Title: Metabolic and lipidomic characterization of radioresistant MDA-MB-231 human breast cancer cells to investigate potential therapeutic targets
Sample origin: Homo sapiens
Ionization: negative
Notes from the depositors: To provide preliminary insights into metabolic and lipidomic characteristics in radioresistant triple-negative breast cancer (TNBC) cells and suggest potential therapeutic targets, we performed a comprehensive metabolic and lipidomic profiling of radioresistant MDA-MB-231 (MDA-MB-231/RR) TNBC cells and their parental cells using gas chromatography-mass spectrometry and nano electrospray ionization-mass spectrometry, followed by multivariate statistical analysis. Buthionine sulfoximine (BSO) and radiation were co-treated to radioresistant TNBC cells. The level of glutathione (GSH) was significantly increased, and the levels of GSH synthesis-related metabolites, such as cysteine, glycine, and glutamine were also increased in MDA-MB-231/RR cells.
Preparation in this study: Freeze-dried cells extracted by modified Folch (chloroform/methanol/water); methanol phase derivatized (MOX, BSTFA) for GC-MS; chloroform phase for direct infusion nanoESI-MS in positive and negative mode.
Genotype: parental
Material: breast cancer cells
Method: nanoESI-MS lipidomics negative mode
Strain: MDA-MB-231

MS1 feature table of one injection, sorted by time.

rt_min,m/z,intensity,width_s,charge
1.33,819.5,3.4e3,6,-
1.33,598.3,3.4e3,15,-
1.33,883.6,2.4e3,6,-
1.33,509.3,5.7e3,4,-
1.33,790.4,5.4e3,7,-
1.33,539.1,5.2e3,6,-
1.33,580.5,4.0e3,3,-
1.33,581.2,3.6e3,7,-
1.33,861.6,3.6e3,3,-
1.33,577.5,3.4e3,3,-
1.33,592.7,3.3e3,1,-
1.33,550.9,2.7e3,2,-
1.33,535.7,5.7e3,1,-
1.33,606.3,4.0e3,2,-
1.33,533.2,3.4e3,3,-
1.33,666.1,2.9e3,2,-
1.33,1061.7,2.7e3,6,-
1.33,622.4,2.7e3,8,-
1.33,844.6,2.7e3,3,-
1.33,511.5,2.6e3,1,-
1.33,605.8,2.5e3,10,-
1.34,613.2,4.8e3,3,-
1.34,633.0,4.3e3,6,-
1.34,1063.9,3.5e3,1,-
1.34,622.0,2.5e3,6,-
1.34,1111.2,2.5e3,5,-
1.34,590.7,2.3e3,2,-
1.34,626.4,3.2e3,2,-
1.34,838.5,2.7e3,5,-
1.34,615.1,3.6e3,7,-
1.34,592.9,2.8e3,3,-
1.34,759.4,6.2e3,6,-
1.34,588.3,5.4e3,6,-
1.34,567.1,4.6e3,8,-
1.34,634.1,3.5e3,7,-
1.34,1041.5,3.3e3,9,1
1.34,1087.3,2.6e3,5,-
1.34,775.6,2.5e3,5,-
1.34,648.2,3.1e3,4,-
1.34,888.6,3.0e3,5,-
